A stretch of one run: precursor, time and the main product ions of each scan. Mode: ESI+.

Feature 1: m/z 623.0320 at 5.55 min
| m/z | rel. int. |
|---|---|
| 125.9641 | 5 |
| 269.9230 | 5 |
| 287.9343 | 5 |
| 289.9311 | 8 |
| 290.9144 | 5 |
| 291.9268 | 4 |
| 292.9109 | 4 |
| 309.9397 | 4 |
| 311.9352 | 4 |
| 329.9482 | 5 |
| 331.9435 | 13 |
| 333.9392 | 4 |
| 351.9509 | 10 |
| 353.9462 | 5 |
| 373.9559 | 5 |
| 393.9637 | 25 |
| 395.9584 | 4 |
| 413.9702 | 15 |
| 415.9662 | 14 |
| 455.9829 | 20 |
| 457.9783 | 7 |
| 475.9895 | 23 |
| 477.9850 | 38 |
| 478.9807 | 4 |
| 540.0038 | 100 |
| 541.0058 | 9 |
| 558.0144 | 33 |
| 623.0312 | 90 |

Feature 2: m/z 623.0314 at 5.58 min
| m/z | rel. int. |
|---|---|
| 125.9647 | 4 |
| 269.9230 | 6 |
| 274.9194 | 4 |
| 287.9345 | 5 |
| 289.9307 | 8 |
| 290.9157 | 5 |
| 291.9252 | 4 |
| 309.9398 | 4 |
| 311.9361 | 5 |
| 329.9487 | 5 |
| 331.9440 | 14 |
| 333.9392 | 4 |
| 351.9512 | 9 |
| 353.9464 | 5 |
| 373.9575 | 4 |
| 393.9642 | 25 |
| 395.9583 | 5 |
| 413.9705 | 14 |
| 415.9669 | 14 |
| 455.9829 | 21 |
| 457.9786 | 7 |
| 475.9900 | 24 |
| 477.9850 | 40 |
| 478.9830 | 4 |
| 540.0038 | 100 |
| 541.0070 | 11 |
| 558.0148 | 33 |
| 623.0315 | 93 |

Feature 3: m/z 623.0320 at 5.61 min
| m/z | rel. int. |
|---|---|
| 125.9649 | 5 |
| 269.9225 | 5 |
| 287.9348 | 6 |
| 289.9305 | 8 |
| 290.9156 | 4 |
| 291.9264 | 5 |
| 311.9384 | 4 |
| 329.9485 | 5 |
| 331.9428 | 14 |
| 333.9412 | 4 |
| 349.9553 | 4 |
| 351.9507 | 11 |
| 352.9339 | 4 |
| 353.9458 | 5 |
| 373.9567 | 5 |
| 393.9631 | 25 |
| 395.9596 | 5 |
| 411.9758 | 4 |
| 413.9698 | 19 |
| 415.9656 | 14 |
| 455.9830 | 22 |
| 457.9781 | 6 |
| 475.9893 | 24 |
| 477.9853 | 40 |
| 478.9845 | 4 |
| 540.0039 | 100 |
| 541.0051 | 11 |
| 558.0150 | 36 |
| 623.0313 | 89 |

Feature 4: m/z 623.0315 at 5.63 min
| m/z | rel. int. |
|---|---|
| 125.9650 | 4 |
| 269.9234 | 5 |
| 287.9347 | 6 |
| 289.9305 | 8 |
| 290.9155 | 4 |
| 291.9261 | 4 |
| 311.9356 | 4 |
| 329.9494 | 4 |
| 331.9433 | 13 |
| 333.9400 | 5 |
| 349.9550 | 4 |
| 351.9501 | 9 |
| 353.9465 | 5 |
| 373.9563 | 5 |
| 393.9627 | 25 |
| 395.9593 | 4 |
| 413.9705 | 15 |
| 415.9656 | 15 |
| 455.9824 | 23 |
| 457.9788 | 6 |
| 475.9892 | 24 |
| 477.9853 | 40 |
| 540.0038 | 100 |
| 541.0045 | 9 |
| 558.0146 | 34 |
| 559.0186 | 4 |
| 623.0311 | 90 |

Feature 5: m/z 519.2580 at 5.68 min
| m/z | rel. int. |
|---|---|
| 251.0314 | 19 |
| 307.0983 | 17 |
| 308.1009 | 3 |
| 363.1629 | 24 |
| 364.1711 | 7 |
| 419.2253 | 4 |
| 519.2582 | 100 |

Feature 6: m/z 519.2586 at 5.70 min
| m/z | rel. int. |
|---|---|
| 81.0369 | 3 |
| 251.0320 | 15 |
| 307.0942 | 21 |
| 363.1630 | 25 |
| 364.1651 | 5 |
| 519.2587 | 100 |

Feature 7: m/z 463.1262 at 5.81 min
| m/z | rel. int. |
|---|---|
| 73.0110 | 2 |
| 149.0202 | 7 |
| 150.9980 | 2 |
| 167.0333 | 6 |
| 207.0142 | 19 |
| 208.0141 | 4 |
| 208.9916 | 1 |
| 209.0095 | 2 |
| 223.0470 | 54 |
| 224.0478 | 9 |
| 225.0262 | 90 |
| 226.0265 | 21 |
| 227.0211 | 12 |
| 228.0104 | 3 |
| 243.0357 | 2 |
| 265.0098 | 2 |
| 266.9848 | 7 |
| 267.9872 | 3 |
| 281.0376 | 27 |
| 282.0370 | 9 |
| 283.0220 | 10 |
| 284.0150 | 2 |
| 284.9971 | 11 |
| 285.9985 | 4 |
| 286.9947 | 3 |
| 297.0697 | 4 |
| 299.0501 | 100 |
| 300.0520 | 29 |
| 301.0469 | 16 |
| 302.0543 | 3 |
| 341.0215 | 2 |
| 355.0595 | 9 |
| 356.0576 | 2 |
| 358.0612 | 1 |
| 359.0198 | 2 |
| 360.0201 | 1 |

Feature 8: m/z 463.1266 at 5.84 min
| m/z | rel. int. |
|---|---|
| 149.0214 | 4 |
| 167.0336 | 8 |
| 207.0138 | 18 |
| 208.0133 | 9 |
| 208.9941 | 2 |
| 223.0466 | 55 |
| 224.0482 | 17 |
| 225.0254 | 100 |
| 226.0264 | 22 |
| 227.0227 | 14 |
| 265.0075 | 3 |
| 266.9874 | 5 |
| 268.9785 | 3 |
| 281.0359 | 29 |
| 282.0370 | 9 |
| 283.0169 | 9 |
| 284.0229 | 5 |
| 284.9958 | 17 |
| 285.9966 | 4 |
| 297.0681 | 7 |
| 298.0721 | 3 |
| 299.0491 | 89 |
| 300.0503 | 21 |
| 301.0474 | 17 |
| 302.0427 | 5 |
| 303.0097 | 4 |
| 355.0623 | 6 |
| 356.0680 | 4 |
| 357.0641 | 4 |
| 359.0144 | 3 |

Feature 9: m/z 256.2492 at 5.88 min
| m/z | rel. int. |
|---|---|
| 71.0507 | 3 |
| 88.0446 | 8 |
| 100.0460 | 2 |
| 102.0618 | 15 |
| 109.0747 | 3 |
| 116.0779 | 6 |
| 130.0959 | 2 |
| 130.9751 | 2 |
| 135.0933 | 2 |
| 144.1139 | 3 |
| 158.1315 | 5 |
| 186.1626 | 4 |
| 256.2484 | 100 |

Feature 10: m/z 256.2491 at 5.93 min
| m/z | rel. int. |
|---|---|
| 67.0185 | 3 |
| 74.0254 | 4 |
| 81.0354 | 2 |
| 83.0521 | 3 |
| 88.0432 | 11 |
| 102.0619 | 16 |
| 109.0705 | 3 |
| 116.0761 | 5 |
| 130.0993 | 3 |
| 256.2490 | 100 |

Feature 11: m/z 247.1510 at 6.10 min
| m/z | rel. int. |
|---|---|
| 103.0248 | 5 |
| 107.0296 | 6 |
| 120.0538 | 16 |
| 124.0601 | 100 |
| 148.0627 | 29 |
| 153.0422 | 7 |
| 154.0483 | 8 |
| 165.0889 | 10 |
| 189.0925 | 6 |
| 217.1151 | 5 |

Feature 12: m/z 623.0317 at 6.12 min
| m/z | rel. int. |
|---|---|
| 125.9643 | 4 |
| 269.9238 | 5 |
| 287.9352 | 5 |
| 289.9312 | 8 |
| 290.9150 | 5 |
| 291.9263 | 6 |
| 309.9391 | 4 |
| 329.9480 | 4 |
| 331.9439 | 14 |
| 333.9395 | 5 |
| 351.9514 | 10 |
| 352.9357 | 3 |
| 353.9452 | 5 |
| 373.9550 | 6 |
| 393.9640 | 26 |
| 395.9590 | 4 |
| 411.9752 | 4 |
| 413.9708 | 16 |
| 415.9669 | 16 |
| 455.9825 | 22 |
| 457.9796 | 7 |
| 475.9902 | 23 |
| 477.9853 | 40 |
| 478.9826 | 4 |
| 540.0042 | 100 |
| 541.0057 | 12 |
| 558.0149 | 35 |
| 559.0170 | 4 |
| 623.0309 | 91 |

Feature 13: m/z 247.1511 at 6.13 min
| m/z | rel. int. |
|---|---|
| 83.0287 | 5 |
| 98.0291 | 8 |
| 107.0323 | 6 |
| 120.0531 | 22 |
| 124.0598 | 100 |
| 148.0623 | 25 |
| 154.0490 | 14 |
| 165.0920 | 15 |
| 172.0915 | 4 |
| 189.0910 | 5 |

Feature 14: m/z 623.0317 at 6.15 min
| m/z | rel. int. |
|---|---|
| 125.9645 | 5 |
| 269.9229 | 5 |
| 287.9348 | 5 |
| 289.9319 | 8 |
| 290.9151 | 6 |
| 291.9250 | 5 |
| 329.9487 | 5 |
| 331.9438 | 13 |
| 333.9393 | 5 |
| 349.9554 | 4 |
| 351.9517 | 10 |
| 353.9466 | 5 |
| 373.9561 | 5 |
| 393.9633 | 25 |
| 395.9610 | 4 |
| 413.9713 | 16 |
| 415.9657 | 15 |
| 455.9828 | 20 |
| 457.9784 | 8 |
| 475.9899 | 26 |
| 477.9854 | 44 |
| 478.9810 | 4 |
| 540.0037 | 100 |
| 541.0066 | 11 |
| 558.0150 | 35 |
| 623.0316 | 96 |

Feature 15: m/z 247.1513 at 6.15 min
| m/z | rel. int. |
|---|---|
| 84.0016 | 4 |
| 107.0299 | 6 |
| 120.0525 | 15 |
| 124.0598 | 100 |
| 125.0639 | 6 |
| 148.0623 | 27 |
| 154.0493 | 12 |
| 165.0890 | 8 |
| 189.0917 | 5 |

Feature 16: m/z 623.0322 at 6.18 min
| m/z | rel. int. |
|---|---|
| 125.9645 | 4 |
| 269.9238 | 4 |
| 287.9350 | 5 |
| 289.9305 | 8 |
| 290.9147 | 4 |
| 291.9254 | 4 |
| 311.9356 | 4 |
| 329.9471 | 4 |
| 331.9440 | 13 |
| 333.9395 | 4 |
| 349.9543 | 4 |
| 351.9507 | 9 |
| 353.9465 | 4 |
| 373.9559 | 5 |
| 393.9636 | 24 |
| 395.9589 | 4 |
| 413.9708 | 15 |
| 415.9662 | 14 |
| 455.9830 | 20 |
| 457.9779 | 6 |
| 475.9895 | 24 |
| 477.9843 | 39 |
| 478.9825 | 4 |
| 540.0042 | 100 |
| 541.0069 | 10 |
| 558.0146 | 34 |
| 559.0184 | 4 |
| 623.0317 | 87 |

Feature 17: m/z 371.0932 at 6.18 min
| m/z | rel. int. |
|---|---|
| 73.0127 | 21 |
| 91.0245 | 7 |
| 149.0210 | 6 |
| 167.0328 | 11 |
| 225.0291 | 4 |
| 250.9539 | 6 |
| 266.9853 | 39 |
| 267.9877 | 4 |
| 268.9633 | 16 |
| 269.9737 | 4 |
| 270.9601 | 9 |
| 281.0340 | 10 |
| 283.0155 | 14 |
| 284.0159 | 4 |
| 284.9971 | 100 |
| 285.9993 | 26 |
| 286.9957 | 13 |
| 299.0514 | 37 |
| 300.0484 | 4 |
| 301.0463 | 4 |
| 303.0079 | 12 |
| 355.0675 | 4 |
| 368.4152 | 11 |

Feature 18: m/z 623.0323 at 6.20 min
| m/z | rel. int. |
|---|---|
| 125.9653 | 5 |
| 269.9240 | 4 |
| 287.9354 | 5 |
| 289.9307 | 7 |
| 290.9144 | 4 |
| 291.9266 | 4 |
| 309.9396 | 3 |
| 311.9362 | 4 |
| 329.9499 | 4 |
| 331.9440 | 13 |
| 333.9390 | 4 |
| 351.9515 | 10 |
| 352.9350 | 4 |
| 353.9476 | 5 |
| 373.9558 | 6 |
| 393.9639 | 25 |
| 395.9608 | 4 |
| 413.9701 | 14 |
| 415.9664 | 16 |
| 455.9829 | 20 |
| 457.9792 | 8 |
| 475.9896 | 23 |
| 477.9854 | 38 |
| 478.9870 | 3 |
| 540.0043 | 100 |
| 541.0061 | 9 |
| 558.0156 | 31 |
| 623.0324 | 95 |

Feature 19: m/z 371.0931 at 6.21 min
| m/z | rel. int. |
|---|---|
| 73.0121 | 23 |
| 91.0253 | 10 |
| 109.0368 | 2 |
| 147.0428 | 3 |
| 149.0218 | 7 |
| 167.0342 | 12 |
| 169.0132 | 4 |
| 225.0254 | 6 |
| 250.9574 | 4 |
| 265.0051 | 4 |
| 266.0074 | 3 |
| 266.9850 | 43 |
| 267.9875 | 5 |
| 268.9664 | 29 |
| 269.9721 | 5 |
| 270.9630 | 10 |
| 281.0435 | 8 |
| 282.0373 | 4 |
| 283.0174 | 17 |
| 284.0183 | 2 |
| 284.9974 | 100 |
| 285.9978 | 14 |
| 286.9948 | 15 |
| 299.0493 | 43 |
| 300.0486 | 8 |
| 301.0521 | 4 |
| 303.0092 | 8 |
| 339.0283 | 3 |
| 355.0605 | 5 |
| 368.4142 | 3 |

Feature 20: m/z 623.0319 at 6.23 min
| m/z | rel. int. |
|---|---|
| 125.9645 | 5 |
| 269.9228 | 5 |
| 287.9352 | 5 |
| 289.9297 | 8 |
| 290.9151 | 5 |
| 291.9268 | 4 |
| 329.9489 | 5 |
| 331.9438 | 15 |
| 333.9392 | 6 |
| 351.9509 | 10 |
| 352.9359 | 4 |
| 353.9477 | 5 |
| 373.9543 | 5 |
| 393.9633 | 25 |
| 395.9589 | 5 |
| 413.9702 | 16 |
| 415.9660 | 16 |
| 455.9831 | 22 |
| 457.9802 | 6 |
| 475.9890 | 23 |
| 477.9859 | 39 |
| 478.9843 | 4 |
| 540.0043 | 100 |
| 541.0065 | 9 |
| 558.0152 | 34 |
| 623.0320 | 90 |

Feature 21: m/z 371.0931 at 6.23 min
| m/z | rel. int. |
|---|---|
| 73.0131 | 28 |
| 91.0263 | 8 |
| 147.0424 | 4 |
| 149.0228 | 6 |
| 150.9998 | 5 |
| 167.0338 | 11 |
| 169.0129 | 5 |
| 225.0269 | 4 |
| 265.0069 | 4 |
| 266.9854 | 45 |
| 267.9873 | 6 |
| 268.9672 | 27 |
| 269.9739 | 4 |
| 270.9598 | 8 |
| 281.0362 | 10 |
| 282.0338 | 3 |
| 283.0175 | 24 |
| 284.0246 | 4 |
| 284.9957 | 100 |
| 285.9973 | 24 |
| 286.9935 | 15 |
| 299.0489 | 27 |
| 300.0504 | 11 |
| 301.0489 | 8 |
| 303.0077 | 11 |
| 355.0603 | 9 |
| 368.4151 | 10 |
| 369.4208 | 6 |

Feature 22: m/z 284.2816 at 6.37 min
| m/z | rel. int. |
|---|---|
| 69.0341 | 2 |
| 74.0255 | 3 |
| 88.0434 | 11 |
| 97.0339 | 3 |
| 102.0621 | 9 |
| 116.0799 | 3 |
| 135.0889 | 2 |
| 158.1299 | 3 |
| 282.2013 | 2 |
| 284.2823 | 100 |

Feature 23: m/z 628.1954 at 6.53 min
| m/z | rel. int. |
|---|---|
| 73.0130 | 11 |
| 149.0204 | 7 |
| 167.0330 | 10 |
| 207.0151 | 7 |
| 223.0456 | 46 |
| 224.0457 | 11 |
| 225.0272 | 32 |
| 226.0260 | 5 |
| 227.0228 | 5 |
| 266.9834 | 11 |
| 281.0372 | 13 |
| 282.0366 | 6 |
| 283.0149 | 4 |
| 283.2515 | 4 |
| 284.9970 | 36 |
| 285.9996 | 8 |
| 286.9970 | 4 |
| 297.0703 | 7 |
| 299.0496 | 46 |
| 300.0504 | 13 |
| 301.0475 | 5 |
| 303.0076 | 8 |
| 341.0088 | 7 |
| 342.0088 | 4 |
| 355.0605 | 100 |
| 356.0602 | 29 |
| 357.0589 | 22 |
| 358.0555 | 6 |
| 359.0180 | 25 |
| 360.0189 | 11 |
| 371.0917 | 15 |
| 372.0932 | 10 |
| 373.0865 | 6 |
| 429.0827 | 8 |
| 430.0865 | 5 |
| 625.0404 | 17 |

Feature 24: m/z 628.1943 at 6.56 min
| m/z | rel. int. |
|---|---|
| 73.0126 | 10 |
| 91.0254 | 5 |
| 149.0209 | 6 |
| 167.0326 | 7 |
| 223.0467 | 49 |
| 224.0471 | 13 |
| 225.0254 | 34 |
| 226.0253 | 7 |
| 227.0261 | 4 |
| 266.9852 | 11 |
| 281.0378 | 15 |
| 282.0378 | 4 |
| 283.0308 | 3 |
| 283.2466 | 4 |
| 284.9963 | 43 |
| 285.9974 | 11 |
| 286.9965 | 7 |
| 297.0682 | 4 |
| 299.0493 | 55 |
| 300.0506 | 16 |
| 301.0479 | 8 |
| 303.0087 | 5 |
| 341.0070 | 6 |
| 355.0613 | 100 |
| 356.0620 | 36 |
| 357.0596 | 19 |
| 358.0615 | 4 |
| 359.0191 | 26 |
| 360.0201 | 7 |
| 361.0164 | 5 |
| 371.0929 | 17 |
| 372.0912 | 5 |
| 373.0825 | 4 |
| 429.0843 | 7 |
| 430.0836 | 4 |
| 625.0356 | 5 |

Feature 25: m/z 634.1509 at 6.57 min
| m/z | rel. int. |
|---|---|
| 73.0121 | 3 |
| 167.0377 | 2 |
| 223.0460 | 10 |
| 224.0463 | 5 |
| 225.0426 | 7 |
| 226.0381 | 2 |
| 227.0236 | 4 |
| 266.9867 | 3 |
| 268.9836 | 2 |
| 269.9838 | 2 |
| 283.0366 | 2 |
| 283.2469 | 2 |
| 284.9979 | 4 |
| 285.9980 | 7 |
| 286.9940 | 7 |
| 287.9960 | 2 |
| 288.9901 | 2 |
| 299.0521 | 7 |
| 300.0526 | 6 |
| 301.0470 | 12 |
| 302.0497 | 5 |
| 343.0037 | 3 |
| 355.0595 | 8 |
| 356.0629 | 12 |
| 357.0602 | 18 |
| 358.0593 | 16 |
| 359.0167 | 2 |
| 359.0578 | 4 |
| 360.0173 | 4 |
| 361.0131 | 5 |
| 362.0160 | 3 |
| 363.0134 | 2 |
| 372.0909 | 3 |
| 373.0844 | 3 |
| 374.0917 | 4 |
| 634.1494 | 100 |

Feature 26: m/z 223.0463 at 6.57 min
| m/z | rel. int. |
|---|---|
| 136.9812 | 14 |
| 150.9984 | 7 |
| 169.0114 | 11 |
| 190.9804 | 66 |
| 191.9822 | 13 |
| 192.9825 | 9 |
| 207.0135 | 77 |
| 208.0139 | 22 |
| 208.9932 | 100 |
| 209.9964 | 13 |
| 210.9927 | 10 |

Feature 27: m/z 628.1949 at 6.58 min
| m/z | rel. int. |
|---|---|
| 73.0124 | 14 |
| 91.0258 | 4 |
| 149.0202 | 7 |
| 167.0348 | 8 |
| 207.0136 | 5 |
| 223.0465 | 54 |
| 224.0476 | 13 |
| 225.0261 | 36 |
| 226.0278 | 8 |
| 266.9857 | 10 |
| 281.0383 | 14 |
| 282.0370 | 5 |
| 284.9965 | 50 |
| 285.9984 | 12 |
| 286.9926 | 5 |
| 297.0694 | 4 |
| 298.0718 | 3 |
| 299.0504 | 54 |
| 300.0507 | 14 |
| 301.0466 | 7 |
| 303.0074 | 6 |
| 341.0074 | 7 |
| 342.0079 | 4 |
| 355.0606 | 100 |
| 356.0618 | 37 |
| 357.0594 | 18 |
| 358.0600 | 4 |
| 359.0203 | 28 |
| 360.0220 | 11 |
| 361.0190 | 5 |
| 371.0927 | 15 |
| 372.0953 | 6 |
| 373.0761 | 8 |
| 429.0812 | 11 |
| 430.0821 | 4 |
| 625.0380 | 5 |

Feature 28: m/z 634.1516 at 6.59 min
| m/z | rel. int. |
|---|---|
| 149.0210 | 2 |
| 167.0324 | 3 |
| 223.0482 | 15 |
| 224.0490 | 6 |
| 225.0238 | 8 |
| 225.0468 | 8 |
| 226.0425 | 6 |
| 227.0249 | 6 |
| 266.9869 | 3 |
| 268.9819 | 5 |
| 269.9775 | 3 |
| 282.0429 | 2 |
| 283.2495 | 3 |
| 284.0359 | 2 |
| 284.9957 | 7 |
| 285.9998 | 8 |
| 286.9963 | 7 |
| 287.9927 | 4 |
| 299.0462 | 8 |
| 300.0478 | 5 |
| 301.0481 | 6 |
| 302.0466 | 3 |
| 355.0631 | 6 |
| 356.0604 | 10 |
| 357.0564 | 24 |
| 358.0615 | 18 |
| 359.0577 | 10 |
| 360.0216 | 4 |
| 361.0176 | 5 |
| 362.0187 | 6 |
| 372.0938 | 3 |
| 373.0841 | 2 |
| 374.0964 | 5 |
| 432.0815 | 2 |
| 631.5248 | 2 |
| 634.1490 | 100 |

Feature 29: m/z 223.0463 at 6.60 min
| m/z | rel. int. |
|---|---|
| 151.0010 | 13 |
| 167.9688 | 8 |
| 169.0125 | 16 |
| 190.9807 | 53 |
| 191.9809 | 7 |
| 196.9577 | 12 |
| 207.0120 | 59 |
| 208.0145 | 11 |
| 208.9923 | 100 |
| 209.9908 | 21 |

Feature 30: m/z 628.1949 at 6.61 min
| m/z | rel. int. |
|---|---|
| 73.0121 | 14 |
| 91.0264 | 4 |
| 149.0204 | 11 |
| 167.0331 | 9 |
| 207.0126 | 6 |
| 223.0468 | 57 |
| 224.0477 | 12 |
| 225.0272 | 39 |
| 226.0266 | 8 |
| 227.0249 | 3 |
| 266.9854 | 14 |
| 267.9846 | 4 |
| 281.0388 | 12 |
| 282.0399 | 6 |
| 284.9966 | 58 |
| 285.9978 | 15 |
| 286.9964 | 8 |
| 297.0704 | 6 |
| 299.0490 | 53 |
| 300.0511 | 17 |
| 301.0480 | 9 |
| 303.0069 | 8 |
| 341.0084 | 10 |
| 355.0607 | 100 |
| 356.0618 | 32 |
| 357.0579 | 17 |
| 358.0551 | 6 |
| 359.0188 | 31 |
| 360.0223 | 12 |
| 361.0184 | 5 |
| 371.0935 | 13 |
| 372.0945 | 5 |
| 373.0815 | 6 |
| 429.0818 | 5 |
| 430.0823 | 3 |
| 625.0366 | 6 |

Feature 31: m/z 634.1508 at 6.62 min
| m/z | rel. int. |
|---|---|
| 223.0457 | 10 |
| 225.0432 | 12 |
| 266.9863 | 8 |
| 285.0015 | 9 |
| 285.9937 | 6 |
| 286.9986 | 8 |
| 299.0524 | 12 |
| 300.0604 | 9 |
| 301.0511 | 15 |
| 302.0533 | 7 |
| 355.0600 | 8 |
| 356.0663 | 11 |
| 357.0629 | 10 |
| 358.0634 | 22 |
| 361.0192 | 13 |
| 448.1134 | 7 |
| 631.4362 | 9 |
| 634.1538 | 100 |

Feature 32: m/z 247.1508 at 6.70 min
| m/z | rel. int. |
|---|---|
| 70.0306 | 2 |
| 83.0264 | 3 |
| 98.0283 | 2 |
| 107.0314 | 6 |
| 108.0314 | 2 |
| 120.0532 | 7 |
| 124.0598 | 100 |
| 125.0638 | 3 |
| 148.0624 | 33 |
| 149.0607 | 3 |
| 154.0496 | 5 |
| 165.0915 | 11 |

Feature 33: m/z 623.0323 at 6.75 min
| m/z | rel. int. |
|---|---|
| 125.9648 | 5 |
| 269.9234 | 5 |
| 274.9183 | 4 |
| 287.9353 | 4 |
| 289.9305 | 9 |
| 290.9154 | 5 |
| 291.9272 | 5 |
| 309.9405 | 3 |
| 311.9362 | 4 |
| 329.9470 | 6 |
| 331.9441 | 14 |
| 333.9406 | 4 |
| 351.9514 | 10 |
| 352.9369 | 4 |
| 353.9467 | 5 |
| 373.9557 | 6 |
| 391.9665 | 4 |
| 393.9632 | 27 |
| 395.9600 | 5 |
| 413.9705 | 15 |
| 415.9663 | 15 |
| 455.9830 | 21 |
| 457.9779 | 6 |
| 475.9900 | 24 |
| 477.9859 | 38 |
| 478.9841 | 4 |
| 540.0043 | 100 |
| 541.0062 | 9 |
| 558.0155 | 33 |
| 559.0175 | 4 |
| 623.0319 | 90 |

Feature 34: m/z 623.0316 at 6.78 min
| m/z | rel. int. |
|---|---|
| 269.9229 | 4 |
| 287.9341 | 4 |
| 289.9319 | 7 |
| 290.9143 | 4 |
| 329.9482 | 5 |
| 331.9444 | 14 |
| 351.9515 | 8 |
| 352.9339 | 4 |
| 353.9464 | 5 |
| 373.9575 | 5 |
| 393.9639 | 23 |
| 395.9611 | 5 |
| 413.9696 | 13 |
| 415.9666 | 14 |
| 455.9827 | 21 |
| 457.9790 | 7 |
| 475.9898 | 23 |
| 477.9857 | 38 |
| 478.9854 | 4 |
| 540.0039 | 100 |
| 541.0059 | 10 |
| 558.0148 | 35 |
| 623.0316 | 99 |

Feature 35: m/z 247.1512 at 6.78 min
| m/z | rel. int. |
|---|---|
| 83.0275 | 2 |
| 98.0279 | 2 |
| 103.0251 | 3 |
| 104.0279 | 2 |
| 107.0321 | 9 |
| 120.0534 | 10 |
| 124.0599 | 100 |
| 125.0648 | 6 |
| 148.0626 | 22 |
| 149.0639 | 3 |
| 154.0525 | 4 |
| 165.0909 | 15 |

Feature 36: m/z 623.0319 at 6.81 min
| m/z | rel. int. |
|---|---|
| 269.9237 | 4 |
| 274.9199 | 4 |
| 289.9299 | 8 |
| 290.9150 | 4 |
| 291.9257 | 4 |
| 331.9441 | 12 |
| 351.9503 | 9 |
| 353.9479 | 4 |
| 373.9563 | 4 |
| 393.9641 | 22 |
| 395.9597 | 4 |
| 413.9710 | 14 |
| 415.9661 | 12 |
| 455.9826 | 20 |
| 457.9797 | 6 |
| 475.9901 | 22 |
| 477.9851 | 38 |
| 540.0039 | 100 |
| 541.0073 | 10 |
| 558.0142 | 33 |
| 623.0311 | 98 |

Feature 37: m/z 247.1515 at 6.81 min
| m/z | rel. int. |
|---|---|
| 83.0284 | 5 |
| 98.0307 | 2 |
| 107.0309 | 6 |
| 120.0535 | 7 |
| 124.0601 | 100 |
| 125.0620 | 3 |
| 148.0626 | 25 |
| 149.0607 | 2 |
| 165.0913 | 12 |
| 166.0966 | 2 |

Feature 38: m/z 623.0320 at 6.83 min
| m/z | rel. int. |
|---|---|
| 125.9643 | 4 |
| 269.9232 | 6 |
| 274.9196 | 4 |
| 287.9353 | 4 |
| 289.9315 | 9 |
| 290.9154 | 4 |
| 291.9265 | 4 |
| 311.9372 | 4 |
| 329.9480 | 5 |
| 331.9440 | 14 |
| 333.9387 | 5 |
| 349.9543 | 4 |
| 351.9510 | 11 |
| 352.9358 | 4 |
| 353.9466 | 6 |
| 371.9594 | 3 |
| 373.9567 | 4 |
| 391.9679 | 4 |
| 393.9644 | 28 |
| 395.9595 | 5 |
| 411.9765 | 3 |
| 413.9703 | 16 |
| 415.9662 | 16 |
| 455.9822 | 25 |
| 457.9802 | 8 |
| 475.9893 | 27 |
| 477.9855 | 42 |
| 478.9832 | 4 |
| 540.0043 | 100 |
| 541.0059 | 10 |
| 558.0154 | 32 |
| 623.0316 | 94 |

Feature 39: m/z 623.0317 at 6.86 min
| m/z | rel. int. |
|---|---|
| 125.9651 | 4 |
| 269.9229 | 5 |
| 274.9194 | 4 |
| 287.9347 | 5 |
| 289.9314 | 7 |
| 290.9153 | 5 |
| 291.9266 | 5 |
| 329.9479 | 4 |
| 331.9442 | 13 |
| 333.9395 | 4 |
| 351.9513 | 9 |
| 353.9479 | 5 |
| 373.9556 | 4 |
| 393.9634 | 25 |
| 395.9600 | 5 |
| 413.9698 | 15 |
| 415.9662 | 13 |
| 455.9829 | 19 |
| 457.9784 | 7 |
| 475.9893 | 24 |
| 477.9857 | 41 |
| 478.9832 | 4 |
| 540.0040 | 100 |
| 541.0063 | 9 |
| 558.0146 | 34 |
| 623.0317 | 95 |

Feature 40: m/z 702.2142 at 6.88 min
| m/z | rel. int. |
|---|---|
| 73.0120 | 7 |
| 147.0414 | 6 |
| 149.0208 | 13 |
| 167.0342 | 10 |
| 207.0135 | 5 |
| 223.0466 | 38 |
| 224.0470 | 8 |
| 225.0258 | 25 |
| 226.0258 | 4 |
| 266.9841 | 13 |
| 281.0367 | 14 |
| 284.9968 | 35 |
| 285.9972 | 8 |
| 297.0687 | 8 |
| 298.0714 | 3 |
| 299.0489 | 56 |
| 300.0508 | 12 |
| 301.0477 | 8 |
| 341.0073 | 12 |
| 342.0112 | 6 |
| 343.0021 | 4 |
| 355.0606 | 100 |
| 356.0610 | 32 |
| 357.0587 | 19 |
| 358.0618 | 7 |
| 359.0193 | 49 |
| 360.0204 | 16 |
| 361.0183 | 8 |
| 371.0919 | 25 |
| 372.0970 | 5 |
| 373.0813 | 6 |
| 415.0321 | 3 |
| 429.0820 | 17 |
| 430.0833 | 9 |
| 431.0788 | 6 |
| 445.1168 | 4 |

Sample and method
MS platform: impact HD
Preparation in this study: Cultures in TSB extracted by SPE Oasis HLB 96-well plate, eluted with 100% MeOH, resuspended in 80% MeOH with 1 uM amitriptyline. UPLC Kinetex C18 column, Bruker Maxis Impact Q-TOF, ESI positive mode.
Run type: pooled QC
Study: Human Skin Microbiome Isolates
Accession: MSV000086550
